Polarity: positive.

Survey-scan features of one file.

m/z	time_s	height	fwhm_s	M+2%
330.548	251	2.1e1	5	-
159.103	252	6.2e1	4	-
181.052	252	5.7e1	3	-
597.168	253	7.5e1	3	-
757.225	254	7.8e1	3	-
655.194	254	2.3e1	2	-
128.953	255	3.2e1	11	-
237.191	255	8.7e1	4	-
186.958	255	2.6e1	8	-
236.410	256	2.1e1	2	-
1837.422	257	5.5e1	3	-
1227.271	257	3.0e1	2	-
1245.251	258	5.5e1	4	-
1213.307	258	4.7e1	3	-
1783.472	258	4.5e1	3	-
529.042	258	4.5e1	3	-
633.126	258	4.4e1	4	-
651.092	258	4.2e1	3	-
619.147	258	4.1e1	3	-
533.158	258	2.3e1	4	-
633.119	258	4.4e1	6	-
536.231	259	6.3e1	4	-
666.208	260	2.8e1	3	-
787.224	260	2.7e1	3	-
141.961	261	2.9e1	16	-
608.959	262	3.4e1	4	-
815.214	262	2.8e1	3	-
741.198	262	7.9e1	4	-
337.065	263	4.4e1	4	-
186.957	263	1.9e1	2	-
760.596	263	7.2e1	3	-
518.216	263	5.1e1	3	-
406.053	263	3.2e1	3	-
449.110	263	2.4e1	6	-
355.102	263	2.0e1	2	-
197.078	264	5.2e1	3	-
593.145	264	4.2e1	5	-
771.205	264	6.5e1	2	-
1382.371	265	4.7e1	2	-
623.124	265	4.2e1	4	-
1546.398	265	2.2e1	3	-
1573.420	265	8.0e1	3	-
1249.350	265	6.4e1	2	-
1435.317	265	3.3e1	3	-
1302.272	266	7.7e1	4	-
801.193	266	7.0e1	5	-
809.191	266	6.9e1	4	-
1271.318	266	6.7e1	3	-
820.203	266	6.2e1	5	-
841.129	266	5.5e1	4	-
785.191	266	5.0e1	4	-
1464.294	266	4.5e1	3	-
1305.273	266	3.3e1	3	-
663.134	266	2.9e1	4	-
682.130	266	1.9e1	4	-
219.101	266	8.1e1	3	-
786.195	266	4.7e1	4	-
820.188	266	4.3e1	4	-
1273.309	266	2.5e1	3	-
835.216	266	1.9e1	3	-
579.174	267	8.1e1	5	-
577.148	267	3.6e1	3	-
804.429	268	2.1e1	3	-
130.968	268	4.4e1	16	-
141.960	269	4.1e1	9	-
496.222	269	6.7e1	4	-
736.742	269	6.5e1	4	-
611.160	270	7.4e1	9	-
497.232	270	1.9e1	3	-
802.220	270	5.6e1	4	-
514.900	271	4.8e1	3	-
593.150	271	5.8e1	3	-
715.141	272	8.5e1	3	-
654.130	272	6.2e1	3	-
682.135	272	5.2e1	4	-
617.147	272	2.0e1	3	-
332.220	272	8.5e1	2	-
201.122	273	2.1e1	4	-
435.122	274	4.3e1	2	-
111.019	274	3.4e1	19	-
637.178	274	2.7e1	5	-
496.221	274	6.3e1	4	-
423.126	274	4.6e1	3	-
128.952	275	4.4e1	25	-
772.367	275	2.3e1	4	-
759.215	275	4.3e1	4	-
344.255	275	1.9e1	3	-
302.210	276	4.8e1	3	-
316.225	276	4.6e1	3	-
143.117	276	1.9e1	3	-
581.149	278	7.9e1	3	-
158.962	278	7.4e1	15	-
348.173	278	4.4e1	2	-
596.175	278	3.9e1	4	-
233.081	278	4.9e1	4	-
767.167	278	4.3e1	4	-
356.232	278	3.0e1	3	-
554.222	279	2.7e1	4	-
565.152	279	2.5e1	5	-
137.060	280	5.5e1	3	-
359.148	280	2.9e1	3	-
369.123	280	2.5e1	5	-
609.187	280	8.3e1	4	-
779.185	280	3.5e1	5	-
303.049	281	5.0e1	3	-
578.163	281	3.1e1	5	-
186.963	281	2.1e1	5	-
546.196	282	3.0e1	4	-
608.394	283	3.0e1	3	-
557.162	284	4.8e1	3	-
831.234	285	7.0e1	3	-
735.900	285	3.8e1	4	-
141.963	285	2.8e1	8	-
158.963	286	7.8e1	9	-
625.184	286	4.6e1	4	-
623.232	286	3.2e1	4	-
186.956	287	2.4e1	7	-
596.162	288	4.3e1	3	-
141.959	288	2.5e1	4	-
186.961	289	2.4e1	4	-
757.199	289	1.9e1	5	-
758.358	290	5.3e1	4	-
207.064	290	4.5e1	4	-
394.197	290	2.7e1	4	-
147.045	291	7.1e1	3	-
1624.365	291	4.8e1	4	-
855.144	291	6.8e1	4	-
763.187	292	8.6e1	5	-
177.057	292	7.4e1	3	-
800.203	292	4.5e1	4	-
1593.417	292	2.9e1	3	-
1627.359	292	2.2e1	3	-
1574.422	292	2.1e1	2	-
1594.359	292	7.9e1	4	-
1511.406	292	7.7e1	3	34
1543.441	292	6.6e1	3	-
211.131	292	3.1e1	4	-
679.099	292	2.7e1	3	-
1534.375	292	2.5e1	3	-
413.062	292	2.4e1	4	-
209.153	292	1.9e1	2	-
1564.353	293	7.1e1	3	-
809.159	293	4.9e1	3	-
648.066	293	4.2e1	5	-
785.195	293	3.5e1	4	-
1563.383	293	3.1e1	4	-
783.175	293	3.0e1	4	-
479.107	293	2.6e1	4	-
914.123	293	2.5e1	3	-
1598.356	293	2.1e1	3	-
1535.356	293	1.9e1	3	-
770.201	293	6.6e1	5	-
826.140	293	4.7e1	4	-
649.086	293	2.5e1	5	-
158.962	294	5.7e1	3	-
787.196	294	2.5e1	4	-
625.180	294	4.5e1	4	-
141.961	295	2.5e1	5	-
547.120	295	2.5e1	3	-
626.293	295	3.0e1	3	-
301.073	296	8.5e1	3	-
851.254	296	4.8e1	3	-
596.283	296	2.4e1	4	-
789.161	297	3.2e1	4	-
717.200	297	6.9e1	4	-
581.147	297	4.1e1	2	-
389.144	297	3.0e1	4	-
158.962	298	8.7e1	11	-
579.176	298	7.8e1	3	-
567.176	298	5.8e1	4	-
355.121	298	6.4e1	3	-
495.133	299	4.5e1	3	-
700.181	299	5.2e1	3	-
596.171	299	3.9e1	5	-
693.160	300	2.5e1	4	-
515.183	301	5.8e1	4	-
624.282	301	3.3e1	3	-
438.106	301	5.9e1	3	-
546.116	301	2.2e1	2	-
437.145	301	2.1e1	3	-
594.268	302	5.0e1	7	-
209.154	302	7.2e1	3	-
661.176	302	7.1e1	3	-
493.135	302	4.2e1	3	-
738.119	302	3.2e1	3	-
624.258	303	3.5e1	3	-
186.960	303	3.0e1	6	-
693.124	303	2.7e1	2	-
561.164	303	2.7e1	3	-
331.083	303	4.4e1	4	-
596.278	303	3.9e1	5	-
589.189	304	5.3e1	2	-
186.964	304	2.9e1	4	-
629.186	304	1.9e1	3	-
538.252	305	2.0e1	5	-
509.127	306	8.7e1	3	-
599.149	306	3.5e1	5	-
442.233	306	4.5e1	3	-
289.093	306	3.0e1	4	-
470.257	307	3.9e1	2	-
838.398	307	3.8e1	3	-
163.062	307	3.7e1	2	-
401.160	307	2.1e1	4	-
145.049	307	2.1e1	3	-
103.039	307	1.9e1	3	-
479.115	307	2.5e1	3	-
764.200	307	2.4e1	4	-
158.963	308	8.2e1	15	-
838.743	308	3.9e1	3	-
787.212	308	8.5e1	5	-
552.253	308	6.3e1	3	-
393.201	309	6.9e1	5	-
596.171	309	2.5e1	5	-
191.147	309	2.1e1	3	-
588.326	310	5.7e1	3	-
799.173	312	5.6e1	6	-
607.169	312	3.9e1	2	-
315.235	313	2.3e1	3	-
509.132	313	2.6e1	5	-
357.137	314	5.6e1	3	-
358.129	314	1.9e1	4	-
209.156	314	3.6e1	2	-
105.032	314	1.9e1	3	-
741.196	315	3.7e1	4	-
123.044	315	2.4e1	2	-
881.181	316	2.5e1	2	-
534.259	316	2.8e1	4	-
892.198	316	2.6e1	5	-
858.188	316	2.4e1	4	-
141.961	317	3.2e1	18	-
525.127	318	5.2e1	5	-
1041.169	318	4.5e1	4	-
522.249	318	8.5e1	5	-
1530.297	318	6.6e1	3	-
898.126	318	2.0e1	3	-
1033.277	318	1.9e1	4	-
757.202	319	7.6e1	4	-
1499.381	319	4.6e1	2	-
1017.271	319	3.7e1	3	-
495.615	319	3.7e1	5	-
590.073	319	3.2e1	3	-
509.135	319	2.6e1	4	-
497.642	319	2.3e1	4	-
1042.187	319	1.9e1	3	-
588.081	319	7.2e1	4	-
507.112	320	5.1e1	3	-
565.165	320	2.8e1	4	-
948.465	321	3.0e1	3	-
845.207	321	6.9e1	3	-
948.804	321	2.3e1	3	-
186.956	321	2.2e1	5	-
284.073	322	2.7e1	2	-
800.179	322	2.4e1	3	-
149.133	322	3.4e1	2	-
431.169	322	2.2e1	3	-
835.259	324	6.9e1	4	-
837.294	324	2.2e1	4	-
128.951	325	4.3e1	8	-
141.962	325	3.6e1	14	-
801.248	325	2.6e1	4	-
449.110	326	2.6e1	4	-
721.069	327	3.0e1	3	-
130.968	327	5.3e1	30	-
491.122	328	6.1e1	3	-
743.250	328	2.8e1	2	-
392.263	328	2.1e1	3	-
175.148	330	2.6e1	4	-
853.225	330	2.2e1	2	-
963.274	331	2.5e1	5	-
746.199	332	6.8e1	5	-
771.215	332	6.3e1	4	-
773.253	332	4.9e1	4	-
775.181	332	3.2e1	3	-
790.151	332	2.8e1	4	-
746.218	332	6.6e1	4	-
671.197	332	5.7e1	4	-
714.200	332	5.1e1	3	-
491.118	332	4.7e1	4	-
514.151	332	3.6e1	3	-
711.188	333	7.0e1	4	-
715.194	334	5.7e1	5	-
836.263	334	3.0e1	4	-
451.215	334	2.6e1	2	-
751.071	335	2.8e1	3	-
595.292	335	6.4e1	3	-
317.244	335	4.6e1	4	-
741.227	338	5.6e1	5	-
468.241	338	5.7e1	2	-
493.137	338	4.9e1	3	-
661.198	339	3.2e1	2	-
599.306	339	8.4e1	3	-
563.280	339	4.7e1	3	-
743.259	341	3.6e1	4	-
141.958	341	3.2e1	8	-
405.120	342	4.9e1	2	-
739.193	342	5.0e1	3	-
711.195	343	6.6e1	3	-
493.129	343	5.6e1	3	-
741.208	343	5.0e1	3	-
515.254	343	4.6e1	2	-
671.200	343	2.3e1	4	-
772.212	344	8.1e1	4	-
112.016	344	2.1e1	16	-
128.953	345	4.9e1	25	-
493.135	345	3.8e1	5	-
186.957	347	2.8e1	21	-
330.075	347	2.8e1	4	-
430.000	347	2.0e1	3	-
331.081	348	7.7e1	4	-
271.191	349	4.9e1	3	-
219.101	351	6.4e1	3	-
984.720	351	2.6e1	5	-
186.959	351	2.5e1	7	-
719.226	351	4.1e1	3	-
329.987	354	7.6e1	3	-
775.223	354	4.0e1	5	-
139.039	354	6.1e1	4	-
237.958	355	4.9e1	4	-
121.031	355	3.5e1	3	-
111.020	356	3.9e1	5	-
829.285	356	3.0e1	4	-
311.124	356	2.2e1	3	-
341.136	357	2.8e1	4	-
1289.018	358	2.1e1	4	-
469.112	363	7.4e1	5	-
776.222	365	2.5e1	5	-
331.081	365	4.5e1	6	-
827.276	366	4.4e1	3	-
353.091	367	2.5e1	4	-
711.192	367	4.6e1	5	-
128.952	369	5.4e1	23	-
186.956	370	2.9e1	23	-
141.960	371	3.7e1	23	-
447.220	373	2.6e1	3	-
110.018	373	1.9e1	16	-
659.193	374	4.4e1	3	-
801.216	374	3.5e1	4	-
342.311	374	2.9e1	4	-
316.164	376	2.4e1	3	-
130.967	377	5.5e1	12	-
287.057	377	2.9e1	3	-
509.141	378	4.9e1	3	-
331.082	378	4.9e1	6	-
197.157	379	2.8e1	3	-
115.967	379	2.4e1	9	-
431.132	379	5.6e1	3	-
161.134	379	5.2e1	3	-
408.252	379	2.1e1	3	-
481.316	380	8.6e1	5	-
301.255	380	6.7e1	4	-
613.154	380	4.2e1	4	-
612.163	380	2.7e1	3	-
283.241	380	2.1e1	3	-
895.283	380	2.1e1	3	-
257.226	381	2.8e1	4	-
515.120	381	3.7e1	4	-
669.182	382	6.4e1	3	-
442.261	383	2.8e1	3	-
556.159	384	8.3e1	4	-
807.697	384	4.7e1	3	-
177.054	384	4.3e1	4	-
778.231	385	8.4e1	4	-
281.225	385	5.3e1	4	-
832.151	385	4.6e1	2	-
806.698	385	4.3e1	3	-
743.228	385	3.9e1	4	-
605.291	385	3.4e1	5	-
1610.404	385	1.9e1	3	-
255.214	385	5.6e1	3	-
808.215	385	3.5e1	5	-
141.963	385	3.3e1	2	-
521.277	385	2.6e1	4	-
547.284	386	6.7e1	4	-
186.959	386	4.2e1	24	-
195.139	387	3.1e1	4	-
419.092	388	8.1e1	4	-
729.200	388	7.9e1	3	-
166.089	389	4.4e1	2	-
420.102	389	2.5e1	4	-
141.959	391	3.6e1	11	-
113.965	391	6.3e1	160	-
130.968	391	5.7e1	16	-
141.963	397	3.7e1	4	-
316.240	397	2.0e1	4	-
315.231	398	7.9e1	4	-
549.309	398	7.5e1	3	-
301.251	398	3.0e1	6	-
111.986	399	1.9e1	8	-
130.968	399	6.7e1	57	-
112.016	399	2.8e1	12	-
115.964	400	2.4e1	7	-
803.240	404	1.9e1	3	-
111.986	405	2.8e1	7	-
141.962	405	3.8e1	4	-
821.227	407	2.7e1	4	-
877.247	409	2.1e1	3	-
141.961	413	3.8e1	12	-
599.179	415	1.9e1	3	-
111.987	415	2.5e1	10	-
186.959	418	4.6e1	23	-
